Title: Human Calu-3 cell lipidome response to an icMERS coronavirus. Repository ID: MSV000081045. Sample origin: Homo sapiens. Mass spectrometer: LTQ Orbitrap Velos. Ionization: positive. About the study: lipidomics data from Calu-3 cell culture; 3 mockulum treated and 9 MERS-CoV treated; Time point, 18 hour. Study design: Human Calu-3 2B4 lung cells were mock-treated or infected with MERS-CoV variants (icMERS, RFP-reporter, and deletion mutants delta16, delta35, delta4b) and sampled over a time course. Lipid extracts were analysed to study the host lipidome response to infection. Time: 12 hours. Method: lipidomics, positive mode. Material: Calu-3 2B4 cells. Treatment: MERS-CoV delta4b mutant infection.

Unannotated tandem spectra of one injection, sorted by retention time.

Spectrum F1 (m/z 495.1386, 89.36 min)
439.204 65
383.141 43
327.078 13
259.065 100
217.018 3

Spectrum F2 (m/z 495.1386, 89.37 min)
478.446 3
477.472 18
476.419 8
459.418 3
439.261 78
435.443 6
413.292 7
383.226 3
259.019 100

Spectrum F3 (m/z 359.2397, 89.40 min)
342.175 26
341.258 100
323.261 23
317.059 8
315.133 16
313.243 14
301.161 29
300.030 17
299.118 30
285.174 10
274.993 15
274.063 13
271.160 22
256.270 12
245.170 14
219.136 9
213.137 9
204.935 11
179.006 12
177.956 10
177.040 20
175.073 8

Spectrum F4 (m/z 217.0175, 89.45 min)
199.048 58
198.156 12
181.096 6
176.069 4
175.084 17
174.212 15
173.049 25
169.069 3
161.115 10
159.047 4
157.978 15
157.086 100
155.063 33
135.064 10
129.046 5
114.946 6
114.042 3
59.013 8

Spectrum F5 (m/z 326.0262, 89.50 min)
266.990 100
266.006 45
224.979 19
223.979 5

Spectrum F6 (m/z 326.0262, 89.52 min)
309.227 31
308.272 83
307.255 67
290.357 9
284.200 8
283.225 13
281.342 9
268.178 16
267.088 40
266.050 100
265.139 24
263.154 12
253.250 5
251.121 6
241.111 12
237.179 11
211.213 5
209.219 13
207.171 6
197.211 13
193.113 9
181.124 14

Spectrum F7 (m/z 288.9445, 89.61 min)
228.205 4
227.201 33
174.915 19
172.972 18
116.909 4
106.086 59
104.992 100

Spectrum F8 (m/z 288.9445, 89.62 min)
272.278 15
271.191 54
270.227 24
254.274 4
252.255 4
247.152 8
246.187 4
245.243 5
231.127 13
230.167 5
229.098 20
228.243 13
227.237 34
225.115 5
205.212 4
203.984 4
203.013 6
165.174 4
107.101 5
106.020 100
104.934 66
87.996 24

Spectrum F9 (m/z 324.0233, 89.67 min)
307.276 25
306.215 100
305.235 88
289.237 11
288.172 8
287.305 8
283.045 7
282.180 13
281.206 8
280.275 7
278.214 8
277.209 16
265.129 31
264.159 48
261.275 14
239.051 18
236.122 9
235.165 13
223.027 10
192.092 8
180.021 11
179.078 13

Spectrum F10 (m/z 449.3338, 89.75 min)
431.403 60
431.324 47
389.254 58
361.162 43
242.984 41
179.028 100
165.917 40
151.150 51
150.026 94
149.024 59
138.002 49
130.963 38
115.911 40
104.992 75

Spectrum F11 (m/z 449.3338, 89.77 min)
440.238 7
432.436 24
431.466 100
413.404 15
392.305 7
391.270 28
389.204 44
367.243 14
365.256 8
364.106 8
309.213 7
308.323 18
307.237 8
291.164 21
290.191 15
289.206 11
267.122 7
142.040 26
141.068 29
99.049 9
86.074 9
85.085 7

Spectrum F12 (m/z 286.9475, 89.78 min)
177.068 11
104.992 100

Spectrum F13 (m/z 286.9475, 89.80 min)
270.203 12
269.264 34
268.237 9
251.059 4
245.246 8
244.105 7
243.058 6
241.182 3
229.010 14
227.271 14
226.179 4
213.248 4
205.065 16
203.186 4
183.206 3
177.047 4
155.060 6
129.053 6
104.916 100

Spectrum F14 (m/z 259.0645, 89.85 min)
242.156 20
241.210 75
240.207 16
223.097 9
216.919 100
214.164 5
203.110 21
202.185 4
201.130 33
199.120 21
198.120 7
187.135 4
185.134 5
183.053 3
177.018 18
174.020 8
168.077 3
156.927 50
152.050 6
135.013 6
133.062 7

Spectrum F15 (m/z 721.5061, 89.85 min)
600.357 6
568.349 6
511.604 5
437.405 6
413.298 6
401.003 8
380.966 6
360.238 6
284.730 5
244.872 5
185.078 12
184.073 100
94.122 5

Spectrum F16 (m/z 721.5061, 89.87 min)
704.655 60
703.650 100
702.666 33
691.951 14
679.539 14
677.617 13
664.859 12
663.629 68
662.449 20
661.575 87
660.814 16
639.236 24
637.169 15
636.323 15
597.462 26
575.656 19
574.693 14
533.579 17
479.193 11
469.497 13
397.230 11
183.982 30

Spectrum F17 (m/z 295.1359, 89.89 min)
278.226 18
277.168 100
276.293 5
267.140 8
263.271 6
259.210 18
253.080 15
251.152 5
249.111 13
239.216 6
237.068 52
236.061 6
235.158 31
223.184 6
207.094 10
195.063 6
193.106 6
191.063 5
179.084 7
177.072 9
137.035 9
123.082 6

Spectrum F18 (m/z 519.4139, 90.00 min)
502.496 26
501.553 100
483.569 7
475.265 12
461.472 24
460.554 6
459.439 29
457.463 9
445.356 12
437.425 14
435.199 6
434.185 12
431.435 9
417.380 5
415.244 5
387.429 5
384.394 6
371.424 5
361.383 7
355.304 5
269.091 5
251.267 5

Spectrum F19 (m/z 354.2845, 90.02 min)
337.219 26
336.353 27
295.051 5
294.149 7
272.009 3
175.016 58
102.998 100

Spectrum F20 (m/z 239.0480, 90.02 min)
197.041 39
196.040 100
195.036 42
182.154 7
180.995 18
179.027 40
162.001 13
138.001 25
134.979 4
117.971 18
116.968 38

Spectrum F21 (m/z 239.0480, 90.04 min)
222.197 4
221.147 21
196.992 31
196.017 100
195.021 44
182.198 5
178.992 60
133.051 4
